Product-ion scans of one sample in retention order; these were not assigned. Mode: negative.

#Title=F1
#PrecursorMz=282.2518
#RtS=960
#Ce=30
# ProductMz  Abundance
61.2465  59
86.5631  79
100.7216  65
155.2394  77
282.2523  999

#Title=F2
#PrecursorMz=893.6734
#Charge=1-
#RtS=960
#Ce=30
# ProductMz  Abundance
121.0292  528
168.0429  859
359.7322  76
564.4479  72
679.9741  72
757.6247  999
758.6236  144
819.6593  725
820.6695  98
893.6622  142

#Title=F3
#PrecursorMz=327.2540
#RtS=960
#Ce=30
# ProductMz  Abundance
59.0139  418
113.0613  305
285.8169  211
327.2570  999

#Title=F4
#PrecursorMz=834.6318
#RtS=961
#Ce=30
# ProductMz  Abundance
168.0429  258
169.0468  62
170.0481  36
269.2496  65
283.2639  105
305.2485  73
757.6259  107
758.6273  116
759.6266  291
759.7872  22
760.6320  999
761.6350  30

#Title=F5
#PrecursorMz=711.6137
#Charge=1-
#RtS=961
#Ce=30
# ProductMz  Abundance
85.6951  866
94.3801  996
96.5749  897
100.9337  999
114.7238  985
322.6537  941

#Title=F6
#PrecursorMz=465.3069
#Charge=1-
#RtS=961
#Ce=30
# ProductMz  Abundance
59.0138  999
61.9885  177
235.1915  143
405.2859  339

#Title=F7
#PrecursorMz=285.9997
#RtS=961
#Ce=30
# ProductMz  Abundance
51.9341  205
59.0138  999
222.0431  204
267.1990  228

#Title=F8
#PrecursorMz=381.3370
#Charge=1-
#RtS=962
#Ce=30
# ProductMz  Abundance
220.8087  238
282.3269  260
324.0553  279
324.1146  268
342.1792  303
381.3381  999

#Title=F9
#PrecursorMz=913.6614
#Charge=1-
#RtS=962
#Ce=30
# ProductMz  Abundance
141.0168  999
624.0764  22
757.6223  299
758.6295  33

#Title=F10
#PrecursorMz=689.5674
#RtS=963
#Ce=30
# ProductMz  Abundance
73.1008  258
108.9397  253
163.8156  267
241.2176  999
255.2339  515
275.1968  247
341.3135  301
426.4349  295

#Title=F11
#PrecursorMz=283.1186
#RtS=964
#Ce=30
# ProductMz  Abundance
282.2524  26
283.1198  7
283.1568  8
283.1960  17
283.2641  999
283.3465  8

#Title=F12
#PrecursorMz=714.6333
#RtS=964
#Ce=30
# ProductMz  Abundance
253.2182  40
255.2327  144
267.1953  26
267.2329  999
268.2357  77
281.2490  202
295.2646  26
446.3060  33
464.3132  68
476.3210  20

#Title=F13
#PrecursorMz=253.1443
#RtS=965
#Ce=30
# ProductMz  Abundance
66.3150  240
74.8658  243
99.4867  241
195.7416  222
209.1537  999

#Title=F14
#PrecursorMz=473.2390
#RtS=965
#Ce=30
# ProductMz  Abundance
59.0139  999
87.0084  296
97.0664  370
324.2111  298

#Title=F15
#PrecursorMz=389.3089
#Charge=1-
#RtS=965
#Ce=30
# ProductMz  Abundance
55.3371  45
59.0138  999
67.2725  50
74.8186  46
87.0085  94
118.2885  52
138.4362  45
214.6820  50

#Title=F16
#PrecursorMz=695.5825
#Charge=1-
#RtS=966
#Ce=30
# ProductMz  Abundance
219.1829  191
288.1792  177
653.5743  999
695.5904  962

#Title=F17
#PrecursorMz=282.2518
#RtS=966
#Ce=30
# ProductMz  Abundance
78.9922  71
87.0196  79
105.0612  71
282.2521  999

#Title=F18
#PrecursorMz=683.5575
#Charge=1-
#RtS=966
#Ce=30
# ProductMz  Abundance
89.9367  794
181.0178  650
352.2540  805
357.1820  682
623.5731  999

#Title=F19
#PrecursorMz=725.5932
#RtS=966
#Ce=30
# ProductMz  Abundance
218.0053  285
279.2337  999
335.3428  282
413.1429  291

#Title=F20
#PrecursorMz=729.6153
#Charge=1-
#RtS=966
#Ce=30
# ProductMz  Abundance
267.2338  474
280.2381  192
281.2491  999

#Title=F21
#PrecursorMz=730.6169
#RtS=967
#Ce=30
# ProductMz  Abundance
159.1478  131
219.9857  129
267.2332  375
279.2369  168
279.7188  129
280.2375  180
281.2487  999
282.2519  124
660.5749  144

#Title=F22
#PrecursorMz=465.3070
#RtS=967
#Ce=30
# ProductMz  Abundance
59.0137  999
83.2088  220
114.2830  190
172.2610  251
308.0542  201
405.2879  352

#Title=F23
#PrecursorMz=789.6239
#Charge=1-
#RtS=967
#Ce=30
# ProductMz  Abundance
121.0294  905
168.0430  999
169.0464  173
170.0478  73
193.9029  39
473.8682  44
480.5809  63
679.3141  48

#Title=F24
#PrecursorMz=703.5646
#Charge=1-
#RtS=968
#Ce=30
# ProductMz  Abundance
142.3578  621
193.7834  724
269.2480  999
350.0921  711

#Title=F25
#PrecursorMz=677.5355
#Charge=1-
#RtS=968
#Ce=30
# ProductMz  Abundance
193.5730  999
391.7859  999

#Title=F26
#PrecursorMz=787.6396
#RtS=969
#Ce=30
# ProductMz  Abundance
89.0243  34
101.0243  32
113.0244  18
119.0351  26
168.0431  765
605.5713  16
606.5746  20
607.5730  28
625.5890  21
787.6333  999

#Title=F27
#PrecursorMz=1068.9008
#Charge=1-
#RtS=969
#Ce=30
# ProductMz  Abundance
114.8691  192
119.0351  283
323.6801  214
429.7487  213
577.6683  180
599.6098  176
604.5718  756
622.5850  330
784.6346  999

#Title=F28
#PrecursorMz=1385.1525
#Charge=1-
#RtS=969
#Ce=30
# ProductMz  Abundance
211.7647  306
267.2329  938
277.2747  317
278.3428  335
281.2495  999
295.9062  325
296.3159  280
601.9443  353
716.5663  416
810.5165  382
1259.5480  354

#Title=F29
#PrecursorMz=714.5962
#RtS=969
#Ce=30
# ProductMz  Abundance
267.2330  999
268.2364  69
446.3042  42
464.3146  87

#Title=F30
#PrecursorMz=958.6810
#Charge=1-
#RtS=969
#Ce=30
# ProductMz  Abundance
155.0355  73
173.0454  999
281.2491  105
282.2498  56

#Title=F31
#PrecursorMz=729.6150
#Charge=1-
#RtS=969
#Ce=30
# ProductMz  Abundance
163.5570  787
269.2481  999
551.9889  702

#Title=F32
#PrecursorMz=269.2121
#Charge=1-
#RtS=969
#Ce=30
# ProductMz  Abundance
150.9539  122
269.2123  999

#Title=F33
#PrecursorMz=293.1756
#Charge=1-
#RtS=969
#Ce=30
# ProductMz  Abundance
141.9507  245
193.1603  999
249.1868  473
293.1788  736

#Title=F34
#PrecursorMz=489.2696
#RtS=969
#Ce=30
# ProductMz  Abundance
59.0139  999
100.1045  444
157.8143  470
278.1572  536
315.8806  512

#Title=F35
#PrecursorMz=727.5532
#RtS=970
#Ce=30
# ProductMz  Abundance
98.1138  96
118.1152  96
267.2342  124
279.2329  999
280.2386  169
281.2487  230
429.9132  108
667.6105  228

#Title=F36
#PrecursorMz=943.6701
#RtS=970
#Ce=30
# ProductMz  Abundance
100.9335  202
141.0168  999
157.0501  93
158.9759  232
168.0436  82
202.0492  46
381.8773  44
440.6713  48
624.8403  46
787.6353  401
788.6348  79

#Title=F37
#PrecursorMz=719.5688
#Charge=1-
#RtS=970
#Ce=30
# ProductMz  Abundance
124.9975  147
152.9956  215
169.0343  123
267.2328  247
268.2374  356
269.2428  260
281.2476  999
282.2515  970
283.2570  494
374.7946  138
719.5746  293

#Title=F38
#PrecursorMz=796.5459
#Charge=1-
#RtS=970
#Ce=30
# ProductMz  Abundance
267.2330  999
268.2374  52
279.2328  211
307.2663  28
337.3128  60
446.3044  43
464.3150  98
714.5448  241
715.5534  38

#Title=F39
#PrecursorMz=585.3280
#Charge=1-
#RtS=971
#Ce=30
# ProductMz  Abundance
75.2162  82
102.8304  69
119.9062  80
123.6999  78
159.0847  999
295.0234  80

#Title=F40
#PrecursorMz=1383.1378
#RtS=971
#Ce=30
# ProductMz  Abundance
267.2342  999
623.4597  284
714.5533  546
812.5749  310

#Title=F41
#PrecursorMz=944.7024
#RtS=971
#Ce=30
# ProductMz  Abundance
100.9336  768
101.0256  109
141.0168  999
142.0202  144
158.9762  711
159.0659  132
168.0431  183
428.4536  98
592.2532  115
787.6302  155
788.6428  384
905.1957  129
921.8693  126

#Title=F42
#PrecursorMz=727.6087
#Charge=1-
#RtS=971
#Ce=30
# ProductMz  Abundance
113.0611  36
192.7869  33
213.2643  31
267.2342  163
279.2332  999
280.2372  125
281.2487  407
390.8933  37
464.3159  77
466.3334  105
667.6077  405

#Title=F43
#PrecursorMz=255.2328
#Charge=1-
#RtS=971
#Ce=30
# ProductMz  Abundance
255.1224  9
255.1620  11
255.1976  97
255.2325  999
255.2591  17

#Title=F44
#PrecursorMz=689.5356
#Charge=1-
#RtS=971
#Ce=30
# ProductMz  Abundance
185.9154  785
227.9785  785
663.2816  999

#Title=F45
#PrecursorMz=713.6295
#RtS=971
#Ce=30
# ProductMz  Abundance
267.2329  999
446.3043  43
464.3147  88

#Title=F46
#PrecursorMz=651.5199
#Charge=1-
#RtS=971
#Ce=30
# ProductMz  Abundance
73.1544  867
80.3230  999
81.1643  842
117.1964  867
139.5688  845
510.5126  909

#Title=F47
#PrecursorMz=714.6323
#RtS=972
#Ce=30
# ProductMz  Abundance
267.2330  999
268.2363  70
446.3040  42
464.3146  81

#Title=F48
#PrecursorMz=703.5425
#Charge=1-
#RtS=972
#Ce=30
# ProductMz  Abundance
112.0831  708
131.0200  867
168.9895  785
409.0964  999
537.3199  852
654.6434  864

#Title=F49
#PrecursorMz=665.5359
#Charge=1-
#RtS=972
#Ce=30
# ProductMz  Abundance
81.3998  818
97.7383  901
100.2312  975
188.8628  867
213.2586  999
227.6931  879

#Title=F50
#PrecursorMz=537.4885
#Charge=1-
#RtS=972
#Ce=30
# ProductMz  Abundance
59.0139  999
61.9885  158
99.0467  158
183.1389  166
495.4791  670
537.4946  611

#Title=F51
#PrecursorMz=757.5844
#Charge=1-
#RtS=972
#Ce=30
# ProductMz  Abundance
168.0424  238
173.2191  36
269.2487  520
281.2489  319
282.2522  77
297.2816  69
305.2473  164
306.2523  257
307.2557  234
308.2606  86
309.2800  999
309.3234  50
323.8869  39
453.7433  38
542.7315  38

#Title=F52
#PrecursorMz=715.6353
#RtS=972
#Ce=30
# ProductMz  Abundance
140.0112  21
253.2172  27
267.2328  999
268.2363  549
269.2390  22
281.2486  241
446.3057  24
447.3073  28
464.3142  45
465.3177  62
466.3304  27

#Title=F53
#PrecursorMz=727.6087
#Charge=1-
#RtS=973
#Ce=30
# ProductMz  Abundance
78.9589  255
81.0662  133
140.0118  999
279.2326  29
281.2487  30

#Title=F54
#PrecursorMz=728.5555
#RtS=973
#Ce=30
# ProductMz  Abundance
78.9589  236
81.0664  162
140.0117  999
255.2354  21
267.2340  55
279.1975  38
279.2332  399
280.2370  38
281.2492  275
466.3346  32
728.5618  90

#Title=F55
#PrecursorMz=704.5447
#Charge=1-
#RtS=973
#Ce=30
# ProductMz  Abundance
100.9341  999
158.9755  892
356.8603  918

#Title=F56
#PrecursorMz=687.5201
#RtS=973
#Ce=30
# ProductMz  Abundance
92.2765  133
99.1342  118
103.7280  126
118.3498  143
175.0415  124
627.5778  999

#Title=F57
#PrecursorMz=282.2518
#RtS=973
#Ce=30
# ProductMz  Abundance
56.6150  73
79.7382  67
90.2430  73
282.2515  999

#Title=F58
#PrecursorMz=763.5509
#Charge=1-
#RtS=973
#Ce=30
# ProductMz  Abundance
82.4361  47
121.0295  999

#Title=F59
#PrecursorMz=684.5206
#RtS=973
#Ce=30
# ProductMz  Abundance
77.5252  827
80.7035  898
107.7178  991
127.7134  999
188.7520  902

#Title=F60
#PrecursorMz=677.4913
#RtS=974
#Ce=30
# ProductMz  Abundance
83.5669  841
102.7982  864
129.4093  999
172.9476  921
577.6128  972

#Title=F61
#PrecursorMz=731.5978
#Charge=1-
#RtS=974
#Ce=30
# ProductMz  Abundance
78.9590  20
140.0117  81
196.0381  30
241.2172  184
255.2325  31
269.2485  999
270.2516  73
283.2641  489
284.2688  31
297.2789  21
311.2943  55
480.3066  40

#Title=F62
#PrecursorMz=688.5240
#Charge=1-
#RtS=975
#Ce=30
# ProductMz  Abundance
118.0133  952
124.1335  873
165.9759  999
297.0400  904
452.6956  982
525.1810  908
649.8955  913

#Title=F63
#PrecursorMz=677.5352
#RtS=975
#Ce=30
# ProductMz  Abundance
80.0236  918
115.9068  820
162.1698  808
314.9612  899
329.7760  826
397.4210  999

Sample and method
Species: Caenorhabditis elegans
Mass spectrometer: Thermo Orbitrap ID-X Tribrid
Study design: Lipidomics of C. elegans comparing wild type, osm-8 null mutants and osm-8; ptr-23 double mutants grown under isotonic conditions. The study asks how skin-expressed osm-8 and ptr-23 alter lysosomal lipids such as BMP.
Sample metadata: material: whole worms (day 1 adults); medium: NGM plates with OP50, 51 mM NaCl; time: day 1 adult; method: negative mode lipidomics, C18; genotype: wild type
Data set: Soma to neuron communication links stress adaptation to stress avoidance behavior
